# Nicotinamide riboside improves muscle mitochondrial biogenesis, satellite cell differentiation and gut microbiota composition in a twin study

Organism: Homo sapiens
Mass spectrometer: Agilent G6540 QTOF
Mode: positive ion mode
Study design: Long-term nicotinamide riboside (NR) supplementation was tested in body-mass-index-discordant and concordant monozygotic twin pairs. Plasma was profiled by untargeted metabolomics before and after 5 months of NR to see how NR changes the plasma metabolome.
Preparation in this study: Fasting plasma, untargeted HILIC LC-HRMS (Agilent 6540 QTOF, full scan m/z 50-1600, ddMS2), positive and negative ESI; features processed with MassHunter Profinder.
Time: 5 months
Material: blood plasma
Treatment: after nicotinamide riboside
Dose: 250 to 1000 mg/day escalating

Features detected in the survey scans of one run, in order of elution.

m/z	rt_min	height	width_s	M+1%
142.097	7.50	4.8e2	4	-
384.405	7.50	4.3e2	5	-
377.323	7.51	3.8e2	7	-
243.289	7.53	5.5e2	9	-
279.160	7.54	6.6e2	10	-
351.329	7.54	4.1e2	9	-
355.011	7.55	1.7e3	3	-
208.132	7.55	5.9e2	8	-
237.232	7.55	5.2e2	14	-
707.491	7.55	4.5e2	6	-
325.201	7.55	4.1e2	13	-
111.056	7.56	5.6e2	3	-
357.007	7.57	5.7e2	6	-
133.077	7.57	3.9e2	5	-
136.113	7.58	7.9e2	8	-
316.323	7.58	6.7e2	6	-
285.296	7.58	4.4e2	10	-
240.016	7.59	5.3e2	4	-
223.991	7.60	7.0e2	4	-
157.170	7.60	4.2e2	13	-
111.010	7.60	4.0e2	5	-
350.017	7.61	1.2e3	6	-
239.016	7.61	9.8e2	6	-
112.006	7.61	7.5e2	4	-
197.990	7.61	7.2e2	4	-
255.941	7.61	6.0e2	4	-
182.964	7.61	3.8e2	4	-
110.009	7.62	2.1e3	6	-
203.005	7.62	4.6e2	4	-
336.319	7.64	6.2e2	26	-
156.077	7.64	6.1e2	9	-
168.123	7.64	6.0e2	8	-
145.985	7.64	5.4e2	39	-
239.148	7.64	4.2e2	10	-
439.382	7.65	8.1e2	5	-
614.484	7.65	6.3e2	23	54
103.050	7.65	3.8e2	4	-
226.159	7.66	6.0e2	8	-
364.344	7.66	5.9e2	8	-
251.185	7.66	4.3e2	10	-
272.234	7.67	4.1e2	3	-
244.191	7.68	1.0e3	6	-
340.349	7.68	7.6e2	5	-
351.012	7.69	2.0e3	4	-
371.000	7.69	1.3e3	3	-
114.065	7.69	4.4e2	7	-
513.418	7.69	4.0e2	23	-
139.050	7.70	4.9e2	23	-
208.133	7.71	5.8e2	26	-
168.121	7.71	5.7e2	4	-
184.985	7.71	5.4e2	4	-
679.509	7.71	4.0e2	9	-
226.181	7.73	7.6e2	10	-
282.280	7.73	4.5e2	14	-
364.337	7.74	7.2e2	6	-
199.133	7.74	5.2e2	13	-
395.167	7.74	4.6e2	6	-
311.315	7.75	6.2e2	5	-
347.015	7.75	5.9e2	13	-
142.097	7.76	6.7e2	9	-
378.323	7.76	4.0e2	6	-
428.336	7.77	6.7e2	3	-
538.539	7.77	3.9e2	26	-
346.010	7.78	4.1e2	25	-
145.076	7.79	4.5e2	10	-
104.070	7.80	1.0e3	10	-
147.055	7.80	4.0e2	2	-
273.252	7.80	3.9e2	9	-
226.178	7.81	4.8e2	5	-
199.130	7.82	9.3e2	6	-
123.085	7.83	8.7e2	12	-
565.566	7.83	5.1e2	32	-
614.487	7.83	5.1e2	6	-
141.959	7.84	6.3e2	5	-
125.985	7.88	9.4e2	7	-
628.500	7.88	4.8e2	27	-
184.985	7.89	6.8e2	3	-
172.956	7.89	6.6e2	4	-
252.160	7.89	3.7e2	4	-
241.031	7.90	1.9e3	4	-
924.011	7.90	5.1e2	15	-
111.055	7.91	5.5e2	8	-
437.345	7.92	6.1e2	30	-
243.287	7.92	5.1e2	30	-
312.324	7.92	4.0e2	10	-
468.388	7.93	8.6e2	12	-
234.947	7.93	8.0e2	10	-
336.322	7.93	7.3e2	25	-
193.143	7.93	6.2e2	11	-
137.070	7.93	5.0e2	7	-
147.077	7.93	4.5e2	6	-
325.202	7.93	4.3e2	13	-
112.039	7.93	3.8e2	12	-
382.379	7.94	1.3e3	6	-
366.911	7.94	1.2e3	2	-
308.916	7.94	6.8e2	4	-
658.507	7.94	5.6e2	7	-
371.864	7.94	5.3e2	5	-
229.198	7.94	4.9e2	7	-
347.017	7.94	4.0e2	12	-
263.087	7.95	2.2e3	3	-
382.883	7.95	1.0e3	2	-
235.093	7.95	7.3e2	3	-
675.677	7.95	7.1e2	4	62
387.839	7.95	6.5e2	4	-
350.932	7.95	5.6e2	3	-
157.133	7.95	4.5e2	4	-
149.023	7.96	8.0e2	6	-
202.997	7.96	6.0e2	9	-
205.081	7.96	5.5e2	4	-
538.537	7.96	4.7e2	11	-
340.350	7.96	3.9e2	6	-
142.938	7.97	1.1e3	9	-
276.196	7.97	9.2e2	10	-
308.294	7.97	7.3e2	9	-
262.887	7.97	6.0e2	5	-
146.078	7.97	5.6e2	7	-
313.870	7.97	4.9e2	4	-
297.896	7.97	4.1e2	4	-
218.974	7.98	7.9e2	6	-
483.413	7.98	4.2e2	7	-
133.076	7.98	3.8e2	9	-
237.231	7.99	6.2e2	7	-
199.128	7.99	6.1e2	4	-
236.946	7.99	5.7e2	8	-
364.340	7.99	4.9e2	24	-
136.112	8.00	9.6e2	6	-
384.348	8.00	8.5e2	20	-
123.055	8.00	3.9e2	15	-
273.253	8.01	4.8e2	7	-
239.082	8.01	4.5e2	7	-
141.959	8.02	6.6e2	7	-
226.159	8.02	6.3e2	9	-
312.362	8.02	5.9e2	2	-
497.424	8.02	3.8e2	6	-
226.179	8.03	8.3e2	6	-
437.342	8.03	5.3e2	6	-
114.055	8.03	4.9e2	4	-
272.232	8.03	4.6e2	11	-
384.400	8.05	6.8e2	22	-
395.355	8.06	5.3e2	7	-
322.284	8.06	4.9e2	20	-
279.158	8.06	4.5e2	9	-
157.169	8.06	4.5e2	20	-
103.050	8.07	4.1e2	20	-
199.135	8.08	5.4e2	5	-
393.290	8.08	4.9e2	12	-
333.300	8.08	4.0e2	8	-
437.348	8.09	4.9e2	16	-
123.055	8.10	3.9e2	2	-
439.383	8.11	5.3e2	43	-
137.071	8.11	4.8e2	6	-
208.132	8.12	6.8e2	9	-
92.933	8.12	4.1e2	7	-
177.958	8.13	5.0e2	6	-
318.877	8.14	1.9e3	5	-
516.821	8.14	8.0e2	4	-
350.329	8.14	6.7e2	5	-
474.833	8.14	6.7e2	3	-
578.792	8.14	6.0e2	4	-
427.888	8.14	5.8e2	13	-
344.875	8.15	1.7e3	4	-
84.959	8.15	1.7e3	5	-
448.835	8.15	1.5e3	4	-
323.931	8.15	1.3e3	8	-
282.905	8.15	1.2e3	10	-
385.900	8.15	1.1e3	4	-
386.862	8.15	7.9e2	5	-
614.483	8.15	5.7e2	23	-
480.796	8.15	4.9e2	4	-
425.367	8.15	4.4e2	6	-
64.015	8.16	1.6e3	11	-
359.903	8.16	1.0e3	6	-
422.834	8.16	4.7e2	3	-
412.862	8.16	4.5e2	3	-
386.865	8.17	1.1e3	8	-
307.912	8.17	6.9e2	6	-
308.294	8.17	5.3e2	6	-
364.957	8.17	5.0e2	7	-
350.893	8.18	4.0e2	15	-
435.321	8.19	8.8e2	42	-
279.158	8.19	5.0e2	7	-
377.326	8.19	4.4e2	14	-
350.325	8.20	8.6e2	7	-
380.337	8.20	6.5e2	29	-
364.343	8.20	5.9e2	8	-
124.039	8.20	4.9e2	38	-
312.328	8.20	4.6e2	6	-
193.972	8.21	7.8e2	10	-
142.097	8.21	6.5e2	6	-
413.266	8.21	5.0e2	21	-
336.324	8.22	6.2e2	20	-
483.408	8.22	5.0e2	17	-
90.935	8.22	4.5e2	31	-
256.948	8.22	3.8e2	8	-
311.313	8.22	3.7e2	6	-
152.947	8.23	7.9e2	10	-
244.193	8.23	4.9e2	7	-
468.390	8.24	7.0e2	20	-
195.185	8.25	4.8e2	26	-
